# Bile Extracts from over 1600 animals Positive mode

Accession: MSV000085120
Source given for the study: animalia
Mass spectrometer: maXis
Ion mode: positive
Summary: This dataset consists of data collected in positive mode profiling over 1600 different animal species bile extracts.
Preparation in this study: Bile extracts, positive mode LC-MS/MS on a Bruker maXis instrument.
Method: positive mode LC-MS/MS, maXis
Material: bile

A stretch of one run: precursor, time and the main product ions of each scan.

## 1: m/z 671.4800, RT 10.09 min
>30%:
603.493 604.496
10-30%:
605.487
<10%:
233.071 287.196 311.297 601.357 601.425 603.380 604.384 615.491

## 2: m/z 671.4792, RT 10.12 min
>30%:
603.494 604.498
10-30%:
605.498
<10%:
226.945 233.069 270.980 311.301 603.399 605.457 615.491 668.548 669.527

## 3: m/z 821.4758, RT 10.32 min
>30%:
158.964 421.227
10-30%:
146.982 184.072 226.952 321.138 422.231 617.515
<10%:
221.050 321.058 421.089 422.171 423.247 617.453 618.471 618.522 819.563

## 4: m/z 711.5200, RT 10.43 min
>30%:
643.528 644.531
10-30%:
645.537
<10%:
325.214 421.237

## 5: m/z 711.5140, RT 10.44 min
>30%:
643.526 644.530
10-30%:
645.533
<10%:
645.472

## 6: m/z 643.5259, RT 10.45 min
>30%:
643.528
<10%:
283.250 312.258 312.300 339.290 641.443

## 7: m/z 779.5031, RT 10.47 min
>30%:
643.523 644.523
10-30%:
146.979 184.075 645.522
<10%:
160.043 184.979 185.036 185.071 185.109 421.246 576.507 643.372 644.422

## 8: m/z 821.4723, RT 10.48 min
>30%:
421.230 422.236
10-30%:
158.963 226.947 321.141 617.510
<10%:
146.981 158.936 322.144 618.485

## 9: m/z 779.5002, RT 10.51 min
>30%:
643.526 644.529
10-30%:
146.979 158.965 184.074 644.447 645.538
<10%:
100.113 148.983 164.983 185.113 187.004 339.292 421.241 597.484 643.319 643.377 724.475

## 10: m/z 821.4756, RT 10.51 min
>30%:
158.964 421.231
10-30%:
226.951 321.143 422.243 617.512
<10%:
146.985 184.073 422.179 618.514 639.542

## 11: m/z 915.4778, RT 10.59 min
>30%:
158.964 226.951
10-30%:
294.942
<10%:
146.987 294.906 643.536 721.581

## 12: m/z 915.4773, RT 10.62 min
>30%:
158.965 226.952
10-30%:
294.934
<10%:
227.955 294.902 338.186 782.555 782.593

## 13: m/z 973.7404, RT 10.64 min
>30%:
158.964 226.951 973.745
10-30%:
216.926
<10%:
146.984 226.903 233.079 243.945 294.936 296.008 313.037 315.182 430.918 768.585 835.602 837.677 838.588 838.665 903.693 969.752

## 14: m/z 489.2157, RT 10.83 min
>30%:
146.982 321.142 421.230
10-30%:
221.054 226.948 422.239
<10%:
141.086 146.939 158.965 192.946 203.044 213.012 213.125 216.919 322.141 352.224 422.189 487.378

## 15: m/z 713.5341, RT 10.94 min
>30%:
645.538 646.546
10-30%:
647.561
<10%:
647.527

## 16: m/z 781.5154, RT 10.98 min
>30%:
645.540 646.547
10-30%:
146.983
<10%:
164.988 577.518 579.544 599.488 645.398 647.550 723.498

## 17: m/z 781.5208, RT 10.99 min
>30%:
645.545 646.545
10-30%:
146.980
<10%:
158.960 164.992 184.070 597.487 599.488 647.505 647.550 723.464 723.509

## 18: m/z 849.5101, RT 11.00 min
>30%:
158.963 226.952 645.550
10-30%:
146.983 645.475 723.507 782.548
<10%:
95.090 164.018 176.016 198.122 225.110 226.910 525.142 577.524 579.522 599.504 601.505 647.462 647.556 723.423 725.356 780.558 783.576 784.583

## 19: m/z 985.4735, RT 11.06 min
>30%:
158.962 226.951
10-30%:
294.938
<10%:
146.983 158.938 226.878 227.958 359.139 362.913 421.199 645.537 782.562 783.582 785.553 983.733

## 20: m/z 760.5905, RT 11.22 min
>30%:
184.074 421.230
10-30%:
135.005 226.957
<10%:
125.003 136.018 158.968 216.921 322.147 421.149 422.225 643.491 644.542 757.613

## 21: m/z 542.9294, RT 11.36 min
>30%:
135.004
10-30%:
200.956 270.988
<10%:
134.012 136.008 204.047 541.382

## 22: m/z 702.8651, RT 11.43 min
>30%:
226.951
10-30%:
158.965 294.936 362.926
<10%:
298.020 421.236 495.272

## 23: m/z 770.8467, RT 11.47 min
>30%:
226.951
10-30%:
146.983 158.966 184.072 294.940 362.930
<10%:
228.951 421.233 709.525 768.559

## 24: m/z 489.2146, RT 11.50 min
>30%:
321.145 421.233
10-30%:
146.980 158.965 221.052 422.234
<10%:
134.990 203.044 213.145 218.085 226.944 272.066 322.139 362.336 487.290 487.343

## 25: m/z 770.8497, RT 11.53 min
>30%:
226.950
10-30%:
146.979 158.966 184.071
<10%:
164.007 200.957 227.953 294.938 362.925 430.926 709.508 768.586

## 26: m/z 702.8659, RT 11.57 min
>30%:
158.964 226.952
10-30%:
362.931
<10%:
135.005 227.951 294.933 421.229

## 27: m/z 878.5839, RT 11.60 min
>30%:
146.982 808.587 810.587
10-30%:
200.947 226.945 270.973 603.530 605.547 625.503 627.530 628.535 749.509 750.510 751.532 752.521 810.491 811.601 812.604
<10%:
135.001 158.962 164.996 191.019 238.229 362.930 406.957 605.501 626.521 628.471 750.391 750.484 751.421 753.526 809.516 809.567 809.622 810.433

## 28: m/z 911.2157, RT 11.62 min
>30%:
225.041 226.951 911.222
10-30%:
167.056 226.046 239.094 240.094 283.039 299.052 355.073 356.061 357.066 358.991 359.032 360.035 361.023 362.925 375.074 429.087 430.908
<10%:
167.039 216.238 227.042 239.062 241.060 241.090 283.010 285.008 300.060 358.957 374.090 415.032 430.095 431.051 432.084 785.536

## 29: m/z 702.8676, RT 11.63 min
>30%:
158.965 226.950
10-30%:
294.939
<10%:
226.882 321.132 362.876 362.927 421.238 422.239

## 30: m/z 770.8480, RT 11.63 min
>30%:
158.963 226.950
10-30%:
146.982 184.075 362.930
<10%:
162.052 184.039 227.949 244.971 294.941 421.231 430.920 563.549 585.523 709.493 710.492 768.563

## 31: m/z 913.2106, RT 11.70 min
>30%:
911.217 913.210
<10%:
134.999 176.038 216.929 226.951 227.045 240.101 242.094 270.978 356.062 361.020 780.492 911.040

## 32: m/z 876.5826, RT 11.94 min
>30%:
146.982 627.533 751.519 810.599
10-30%:
226.949 605.545 606.557 625.520 627.490 628.522 749.463 749.507 750.515 808.583 809.584 811.588
<10%:
270.984 274.047 465.225 466.961 467.259 504.338 528.326 540.853 597.480 599.506 603.538 604.536 622.481 626.491 627.450 628.474 751.450 752.491 809.495 810.397

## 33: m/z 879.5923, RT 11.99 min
>30%:
146.979 627.524 751.508 810.596 811.597
10-30%:
135.004 226.948 270.977 336.922 605.517 605.555 606.544 625.522 628.535 752.530 808.589 877.734
<10%:
158.964 164.986 200.957 271.972 362.914 467.249 475.936 606.590 626.505 629.529 749.495 749.522 750.516 752.433 753.519 809.571 811.540 812.589 877.649

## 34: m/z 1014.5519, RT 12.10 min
>30%:
808.584 810.599 811.607
10-30%:
146.980 226.947 270.972 362.923 625.510 627.527 751.498 752.524 809.592 810.437 810.510 812.599
<10%:
146.957 200.951 216.918 404.918 472.901 474.949 540.891 605.523 628.536 629.549 749.517 751.443 751.550 753.516 785.591 809.521 877.698 877.756 878.555 878.677 948.650

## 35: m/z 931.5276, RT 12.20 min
>30%:
286.988 931.531
<10%:
226.950 283.016 287.995 304.999

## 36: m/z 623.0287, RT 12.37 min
>30%:
477.984 540.004 623.032
10-30%:
331.955 393.968 413.971 415.971 455.989 475.993 541.003 558.011
<10%:
245.937 269.936 274.928 287.946 289.946 290.927 329.959 333.950 351.962 352.940 371.974 373.963 391.970 416.962 457.963 478.996 539.828

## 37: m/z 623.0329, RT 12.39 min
>30%:
477.986 540.007 623.035
10-30%:
351.954 393.966 413.979 415.975 455.985 475.995 541.009 558.013
<10%:
125.988 248.974 287.945 290.926 291.940 309.953 311.944 331.959 333.947 352.939 371.968 395.966 457.987 478.970 494.000

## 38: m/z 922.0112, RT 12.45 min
>30%:
922.010
10-30%:
301.141
<10%:
158.959 184.080 204.087 205.078 226.961 262.917 301.099 302.141 331.104 341.302 343.198 382.142 676.092 677.975 789.995 868.976 906.611

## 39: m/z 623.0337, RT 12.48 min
>30%:
477.988 540.006 623.033
10-30%:
393.969 413.975 415.972 455.988 475.993 541.009 558.022
<10%:
204.975 289.943 331.951 351.958 353.957 416.956 457.971

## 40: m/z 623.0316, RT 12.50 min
>30%:
477.989 540.006 558.016 623.032
10-30%:
331.952 393.969 413.977 415.973 455.986 475.993
<10%:
289.946 290.926 291.940 329.957 351.956 353.956 373.963 395.969 416.954 457.985 478.993 541.005 559.022
